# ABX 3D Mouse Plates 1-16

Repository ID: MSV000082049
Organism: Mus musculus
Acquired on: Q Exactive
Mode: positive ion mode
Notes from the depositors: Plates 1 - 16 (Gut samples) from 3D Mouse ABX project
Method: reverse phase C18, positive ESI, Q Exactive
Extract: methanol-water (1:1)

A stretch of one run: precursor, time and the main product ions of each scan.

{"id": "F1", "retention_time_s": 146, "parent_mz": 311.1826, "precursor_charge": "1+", "mz": [70.0654, 72.0810, 84.0810, 86.0965, 120.0808, 183.0074, 189.0729, 220.9551, 251.0702, 258.8149, 293.1130, 293.1722, 294.1746, 311.1830], "intensity": [9, 5, 7, 8, 6, 5, 6, 5, 6, 5, 8, 11, 5, 100]}

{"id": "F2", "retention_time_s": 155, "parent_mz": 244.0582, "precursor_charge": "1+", "mz": [51.6698, 52.4468, 55.5150, 70.0655, 74.4184, 86.0966, 109.4243, 117.3899, 244.0578], "intensity": [5, 5, 6, 14, 5, 15, 5, 6, 100]}

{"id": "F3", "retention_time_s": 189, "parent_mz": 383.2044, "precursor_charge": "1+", "mz": [53.0510, 59.0498, 72.0810, 86.0967, 120.1277, 152.1368, 180.1022, 363.1263, 383.2045], "intensity": [5, 4, 12, 10, 6, 5, 6, 6, 100]}

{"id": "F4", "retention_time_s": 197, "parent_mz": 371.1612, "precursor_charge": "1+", "mz": [70.0654, 72.0808, 84.0811, 152.9627, 166.0868, 241.0984, 242.0918, 371.1622], "intensity": [3, 4, 3, 3, 4, 6, 4, 100]}

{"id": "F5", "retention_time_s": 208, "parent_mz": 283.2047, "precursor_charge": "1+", "mz": [81.9393, 95.0858, 120.0858, 131.0860, 145.1015, 159.1169, 187.1120, 204.9059, 214.9158, 251.1973, 255.2106, 265.1947, 283.2042], "intensity": [5, 8, 5, 6, 7, 13, 37, 7, 6, 7, 10, 36, 100]}

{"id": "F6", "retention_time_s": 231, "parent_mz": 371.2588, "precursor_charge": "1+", "mz": [81.0700, 93.0699, 95.0853, 107.0857, 119.0858, 121.1014, 133.1013, 145.1011, 147.1173, 157.1015, 159.1168, 161.1325, 173.1333, 183.1171, 197.1327, 199.1488, 211.1489, 225.1627, 252.1885, 335.2369, 353.2480, 371.2607], "intensity": [6, 16, 20, 12, 11, 6, 6, 13, 12, 18, 20, 5, 5, 11, 17, 12, 13, 5, 5, 19, 100, 75]}

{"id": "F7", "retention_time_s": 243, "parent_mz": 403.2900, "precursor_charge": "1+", "mz": [64.0970, 91.8736, 166.9978, 228.0483, 331.2092, 352.9715, 403.2943], "intensity": [5, 6, 7, 10, 41, 8, 100]}

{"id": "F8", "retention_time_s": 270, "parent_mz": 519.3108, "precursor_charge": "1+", "mz": [70.0653, 140.0682, 148.0042, 162.1125, 308.9861, 361.4077, 447.2930, 519.3037], "intensity": [5, 10, 27, 5, 5, 6, 100, 81]}

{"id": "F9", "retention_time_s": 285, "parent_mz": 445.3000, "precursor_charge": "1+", "mz": [75.0266, 153.1002, 202.0838, 203.2339, 290.7113, 315.1683, 356.7607, 427.2465, 445.3063], "intensity": [13, 5, 4, 3, 3, 4, 3, 6, 100]}

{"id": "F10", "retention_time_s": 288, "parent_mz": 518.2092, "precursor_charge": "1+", "mz": [142.9391, 164.0708, 375.1175, 393.1270, 394.1309], "intensity": [4, 6, 3, 100, 13]}

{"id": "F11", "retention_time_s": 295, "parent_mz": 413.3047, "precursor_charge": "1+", "mz": [81.0699, 93.0701, 95.0856, 107.0856, 109.1015, 119.0861, 121.1016, 133.1012, 145.1015, 147.1173, 159.1169, 171.1172, 199.1461, 213.1649, 253.1939, 260.1902, 395.2959, 413.3104], "intensity": [10, 13, 26, 20, 23, 6, 7, 9, 11, 11, 21, 11, 7, 8, 7, 5, 32, 100]}

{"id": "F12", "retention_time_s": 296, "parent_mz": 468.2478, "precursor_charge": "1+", "mz": [136.0750, 164.0708, 180.1021, 197.2414, 277.8359, 285.1615, 343.1657, 344.1735, 468.2494], "intensity": [7, 51, 14, 7, 7, 9, 76, 100, 36]}

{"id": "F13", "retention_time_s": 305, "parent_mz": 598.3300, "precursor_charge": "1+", "mz": [162.0552, 180.1021, 181.1057, 182.1077, 190.0499, 208.0608], "intensity": [46, 100, 23, 4, 18, 30]}

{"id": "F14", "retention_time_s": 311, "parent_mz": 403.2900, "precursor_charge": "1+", "mz": [67.0545, 81.0700, 114.0914, 131.1178, 146.9878, 152.0898, 163.0757, 175.1125, 180.9061, 186.8871, 403.2928], "intensity": [10, 5, 10, 12, 7, 7, 7, 7, 6, 6, 100]}

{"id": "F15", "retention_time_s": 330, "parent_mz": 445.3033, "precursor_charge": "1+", "mz": [65.9495, 84.0275, 85.0284, 107.0591, 119.0856, 355.1050, 445.3055], "intensity": [6, 5, 16, 7, 16, 7, 100]}

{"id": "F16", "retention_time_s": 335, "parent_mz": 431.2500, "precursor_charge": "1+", "mz": [176.9852, 375.1629, 395.2267, 413.2364, 414.2419, 431.2456], "intensity": [7, 11, 17, 100, 7, 81]}

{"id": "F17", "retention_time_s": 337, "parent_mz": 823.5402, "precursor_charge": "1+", "mz": [86.0966, 226.9399, 395.2285, 413.2342, 418.7617, 431.2473, 449.2584, 450.2607, 467.2716, 799.7216], "intensity": [29, 6, 7, 56, 7, 76, 100, 8, 13, 7]}

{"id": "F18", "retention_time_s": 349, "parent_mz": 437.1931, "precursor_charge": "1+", "mz": [68.9480, 70.0653, 81.0700, 84.0297, 113.0003, 116.0710, 158.0928, 310.7657, 326.2676, 406.3547, 420.3236, 437.1946], "intensity": [2, 5, 3, 2, 3, 3, 4, 3, 3, 2, 4, 100]}

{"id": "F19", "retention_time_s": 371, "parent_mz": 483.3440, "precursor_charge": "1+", "mz": [59.9271, 67.0766, 89.0600, 104.1072, 131.9084, 225.7862, 333.2399], "intensity": [42, 51, 68, 100, 53, 58, 91]}

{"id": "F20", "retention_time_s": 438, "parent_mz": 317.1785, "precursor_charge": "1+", "mz": [60.9818, 117.9596, 137.9256, 203.1022, 317.1784], "intensity": [4, 6, 5, 5, 100]}

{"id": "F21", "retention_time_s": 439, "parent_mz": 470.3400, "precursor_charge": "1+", "mz": [70.0131, 80.0445, 90.9769, 175.9266, 204.8449, 213.0892, 321.2769, 322.2800, 470.3371], "intensity": [2, 2, 2, 2, 2, 3, 63, 3, 100]}

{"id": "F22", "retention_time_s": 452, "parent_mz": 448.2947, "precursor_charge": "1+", "mz": [51.0725, 59.9904, 151.0756, 299.2338, 448.2953], "intensity": [5, 6, 10, 43, 100]}

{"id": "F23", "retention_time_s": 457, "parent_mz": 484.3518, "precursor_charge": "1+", "mz": [321.2765, 322.2799, 456.2968, 465.5507, 484.3523], "intensity": [63, 4, 3, 3, 100]}

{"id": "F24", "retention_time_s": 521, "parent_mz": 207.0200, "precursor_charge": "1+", "mz": [113.9635, 115.9642, 116.0533, 133.9749, 156.9911, 165.9912, 184.0017], "intensity": [4, 100, 3, 30, 3, 8, 14]}

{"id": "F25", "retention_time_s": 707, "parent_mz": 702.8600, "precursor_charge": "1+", "mz": [90.9767, 158.9642, 226.9517, 294.9384, 362.9265], "intensity": [57, 61, 100, 3, 14]}

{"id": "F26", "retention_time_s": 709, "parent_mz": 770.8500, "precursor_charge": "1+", "mz": [90.9767, 158.9643, 226.9517, 362.9264, 430.9118], "intensity": [44, 51, 100, 13, 4]}

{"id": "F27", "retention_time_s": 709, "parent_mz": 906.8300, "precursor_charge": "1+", "mz": [64.9781, 79.9138, 90.9767, 103.0135, 158.9644, 178.1559, 194.8222, 207.8229, 217.7997, 226.9517, 246.2732, 291.9659, 300.8932, 362.9260, 430.9121, 892.8912], "intensity": [4, 4, 47, 4, 34, 4, 4, 4, 4, 100, 4, 4, 5, 19, 7, 6]}
